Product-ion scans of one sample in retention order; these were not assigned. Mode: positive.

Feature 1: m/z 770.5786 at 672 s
307.0794 100
251.0882 59
144.1085 42
325.0886 36
269.1010 35
184.0696 27
279.0776 22
647.4536 20
391.2783 19
144.0746 19

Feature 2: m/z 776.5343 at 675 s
776.5340 100
773.6018 32
663.4122 30
774.5156 22
101.0719 22
660.6013 20
134.0794 19
225.9538 19
227.2316 19
556.3427 19

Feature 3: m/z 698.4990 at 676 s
119.0822 100
120.0835 37
681.4778 24
682.4927 20
413.3222 19
233.0265 19
289.1153 18
308.1165 15
253.9334 15
129.0502 15

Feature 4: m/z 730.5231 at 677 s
730.5176 100
293.1685 39
250.1394 38
294.1298 30
401.2303 18
226.1185 17
237.0683 17
259.1106 17
296.1451 17
295.1333 16

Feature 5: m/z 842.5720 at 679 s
842.5681 100
840.6530 23
782.5543 22
124.0801 22
783.5625 21
118.1164 17
309.1233 16
226.9500 16
229.1435 15
840.5989 14

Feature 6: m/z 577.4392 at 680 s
577.4398 100
575.4215 18
237.1446 15
295.1841 13
253.1758 12
535.3864 12
204.1225 11
115.1046 11
223.0250 10
350.9388 10

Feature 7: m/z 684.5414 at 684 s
225.0723 100
226.0751 30
158.9581 23
243.0800 22
167.1311 21
552.3514 21
120.0022 20
197.0773 20
681.6291 19
217.1136 18

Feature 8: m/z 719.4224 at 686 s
661.4608 100
662.4631 59
663.4702 32
225.0765 19
316.7885 12
184.0695 11
659.4930 11
197.0701 11
283.2802 10
183.0514 10

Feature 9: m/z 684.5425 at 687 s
225.0724 100
243.0863 36
207.0631 16
245.1162 15
309.1373 14
323.1763 14
197.0765 14
222.1454 13
413.2936 13
282.1314 13

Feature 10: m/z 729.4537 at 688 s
661.4651 100
662.4712 33
225.0745 32
667.5314 12
226.0737 11
601.4427 11
382.2202 10
663.4778 10
216.9208 10
605.5542 9

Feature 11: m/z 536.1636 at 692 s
299.0612 100
282.2754 50
147.0605 47
281.0479 35
149.0390 24
327.9673 24
300.0583 23
344.9741 18
282.0515 16
262.2494 14

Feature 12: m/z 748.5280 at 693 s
320.1471 100
748.5245 32
251.0894 11
302.1362 11
321.1475 10
274.1398 9
688.5040 7
338.1579 6
256.1312 6
744.5444 6

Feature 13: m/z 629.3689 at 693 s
629.3697 100
233.0210 20
496.2625 15
162.0501 14
297.0237 12
89.0510 12
358.0508 12
163.1426 12
165.0092 12
345.3275 11

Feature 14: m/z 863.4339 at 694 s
863.4391 100
661.4563 31
861.5641 26
428.2524 22
320.1525 20
226.1924 18
119.0844 18
256.8139 17
705.4506 17
126.0607 16

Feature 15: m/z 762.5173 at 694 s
184.0696 100
758.5424 30
762.5143 28
759.5509 14
185.0755 12
124.0829 10
283.1103 10
760.7179 9
760.5588 9
233.0241 8

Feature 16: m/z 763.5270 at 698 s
184.0699 100
761.5128 30
763.5298 24
760.6050 14
760.5526 11
759.5365 9
184.0969 8
219.0993 8
295.1739 8
300.1573 8

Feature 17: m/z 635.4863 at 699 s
635.4863 100
283.2609 19
632.5361 11
522.3499 11
177.1111 11
311.1746 10
325.2993 10
243.2769 10
403.2315 10
488.9615 9

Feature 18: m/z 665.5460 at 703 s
276.1208 100
204.1354 93
277.1239 29
202.1194 16
294.1323 15
174.1239 15
175.1249 10
232.1279 10
205.1381 9
177.1235 9

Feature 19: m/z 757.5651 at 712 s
757.5710 100
184.0697 88
755.6614 22
320.1445 19
755.7269 13
254.0667 13
371.1053 12
372.0978 12
515.3740 11
755.6087 11

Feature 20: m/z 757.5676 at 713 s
757.5705 100
184.0698 24
645.4427 15
371.0957 14
355.0704 13
223.0592 10
471.1254 8
253.0698 7
254.0878 7
321.1517 7

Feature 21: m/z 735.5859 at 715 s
391.2564 100
521.3942 29
735.5771 23
409.2641 20
279.1278 18
623.4686 17
393.2652 17
392.2578 15
493.3881 11
410.2704 10

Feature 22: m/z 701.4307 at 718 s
645.3633 100
646.3694 32
489.4307 13
246.1588 12
647.3803 12
266.9981 11
361.0511 11
255.0170 11
299.0554 10
228.0377 9

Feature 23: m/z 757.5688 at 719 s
757.5701 100
184.0710 52
355.0605 11
645.5233 10
105.0725 9
50.0001 9
267.0883 9
576.4915 9
218.0572 9
645.4542 9

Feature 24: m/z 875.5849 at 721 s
872.6211 100
875.5842 79
873.6272 56
362.9359 17
324.1058 17
873.7897 16
751.5621 16
323.1053 16
633.0140 14
704.4816 14

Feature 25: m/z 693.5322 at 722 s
693.5262 100
567.3226 29
623.3853 26
511.2534 20
216.9254 18
691.4849 14
512.2866 12
261.1599 11
441.9009 11
218.1198 11

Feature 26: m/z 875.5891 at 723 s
875.5895 100
872.6185 47
873.6245 34
323.1136 17
871.6047 16
305.0992 11
815.5594 8
124.1093 7
324.1095 7
352.2759 6

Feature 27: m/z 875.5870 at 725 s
875.5862 100
872.6220 52
873.6294 28
323.1140 12
324.1129 10
420.1931 8
816.5840 7
379.1773 7
871.6062 7
815.5566 7

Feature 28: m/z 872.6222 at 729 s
872.6238 100
323.1101 66
305.1006 25
379.1713 21
870.6018 20
324.1137 18
435.2384 12
397.1828 11
815.5634 11
259.0909 9

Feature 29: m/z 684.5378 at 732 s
239.0523 100
295.1120 58
149.0547 46
253.1005 38
577.3677 36
221.0419 32
257.0628 29
240.0529 23
258.0606 21
216.9185 20

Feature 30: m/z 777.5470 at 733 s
777.5445 100
775.5280 73
267.0841 41
249.0744 18
162.0452 15
599.4980 15
275.1653 14
262.0236 14
621.4574 14
110.0701 13

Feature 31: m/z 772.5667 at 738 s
772.5664 100
391.2757 74
307.0865 39
184.0712 35
392.2777 32
285.0917 26
267.0824 23
480.3742 21
158.9586 20
101.0631 19

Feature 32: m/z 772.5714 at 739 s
772.5692 100
335.2211 27
391.2789 26
392.2752 18
207.1289 17
424.2726 16
109.1027 14
289.1360 13
519.3507 12
265.0690 12

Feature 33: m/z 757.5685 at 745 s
184.0709 100
757.5691 67
216.9187 20
691.5061 19
755.6638 18
87.0365 15
645.4531 15
689.5008 14
145.0855 13
158.9576 12

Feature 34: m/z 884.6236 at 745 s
884.6168 100
124.0831 21
297.0917 21
691.5070 16
393.1948 15
279.0818 14
725.2622 13
392.1631 13
232.0696 13
185.8867 12

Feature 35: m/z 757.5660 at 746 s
757.5658 100
184.0700 95
645.4435 19
162.0460 16
755.6649 14
691.5028 13
661.6109 13
111.0900 11
48.9804 11
341.2938 11

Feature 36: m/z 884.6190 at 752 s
884.6161 100
279.0825 14
375.1573 14
374.1589 12
502.0311 9
773.6397 9
291.1631 9
855.8970 9
448.2374 8
309.8806 8

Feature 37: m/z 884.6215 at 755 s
884.6212 100
392.1698 25
374.1583 23
824.5816 15
375.1627 12
302.1728 11
257.7515 11
297.0901 10
393.1782 10
257.0913 10

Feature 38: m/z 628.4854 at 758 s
560.5001 100
561.5036 37
560.5568 12
226.9479 12
125.0905 9
89.0548 9
157.0009 8
249.1498 8
310.3117 8
624.6326 8

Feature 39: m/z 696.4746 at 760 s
560.4995 100
561.5021 43
694.6249 18
254.0705 14
309.2758 10
327.1377 10
181.0478 10
235.0589 10
577.9136 10
309.1344 9

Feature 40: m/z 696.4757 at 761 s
560.5035 100
561.5061 39
253.0674 32
209.1096 11
693.5366 10
562.5101 10
209.0780 9
327.1380 9
640.4931 9
181.0444 8

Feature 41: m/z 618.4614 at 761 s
560.5018 100
80.9437 18
562.5148 12
404.9897 10
283.2675 9
384.1888 9
419.0294 9
615.5159 9
266.9900 9
406.1427 9

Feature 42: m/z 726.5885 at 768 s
253.0714 100
309.1294 60
181.0474 46
254.0693 36
235.0641 23
686.4310 22
301.0679 21
310.1437 21
153.0463 20
189.1047 20

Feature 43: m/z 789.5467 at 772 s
184.0727 100
789.5480 95
279.0822 33
297.0939 32
280.0874 29
330.1239 26
185.0712 23
302.1311 22
348.1433 20
202.9886 16

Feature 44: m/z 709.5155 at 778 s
551.3286 100
663.4561 74
607.3923 71
664.4626 43
552.3300 36
495.2654 36
608.3953 34
706.5188 28
609.4020 24
705.5147 22

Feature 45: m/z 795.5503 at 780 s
607.3903 100
663.4509 66
130.0941 46
302.1405 44
664.4511 44
552.3320 40
551.3276 39
136.0821 37
495.2656 35
608.3868 35

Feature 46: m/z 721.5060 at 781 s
685.4321 100
605.5491 16
663.4551 13
607.3870 13
686.4357 11
226.9450 10
495.2581 7
609.3979 7
218.9300 7
608.4137 7

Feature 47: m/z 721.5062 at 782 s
685.4364 100
607.3901 19
551.3240 13
663.4499 13
721.5088 7
664.4554 7
686.4274 6
552.3301 6
495.2700 5
609.3964 5

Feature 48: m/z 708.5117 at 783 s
551.3264 100
607.3901 98
663.4565 61
495.2628 54
608.3948 34
664.4561 29
496.2676 28
552.3311 28
439.2076 15
553.3338 14

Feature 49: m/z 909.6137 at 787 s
247.1632 100
124.0820 66
685.4258 16
206.1374 14
248.1687 12
245.1401 12
782.5610 10
313.1690 9
686.4308 9
227.9570 9

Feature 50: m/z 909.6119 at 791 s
247.1640 100
124.0830 35
248.1682 10
206.1387 6

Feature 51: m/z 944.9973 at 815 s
772.6415 100
806.6256 96
257.0310 94
132.9812 91
826.6274 90
286.9225 84
445.9326 84
632.7581 82
527.8154 81
795.6817 78

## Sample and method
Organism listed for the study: Homo sapiens
Instrument: maXis
Preparation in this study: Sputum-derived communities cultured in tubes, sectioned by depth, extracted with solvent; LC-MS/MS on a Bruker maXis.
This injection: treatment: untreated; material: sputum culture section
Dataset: 3D WinCF Tubes
MassIVE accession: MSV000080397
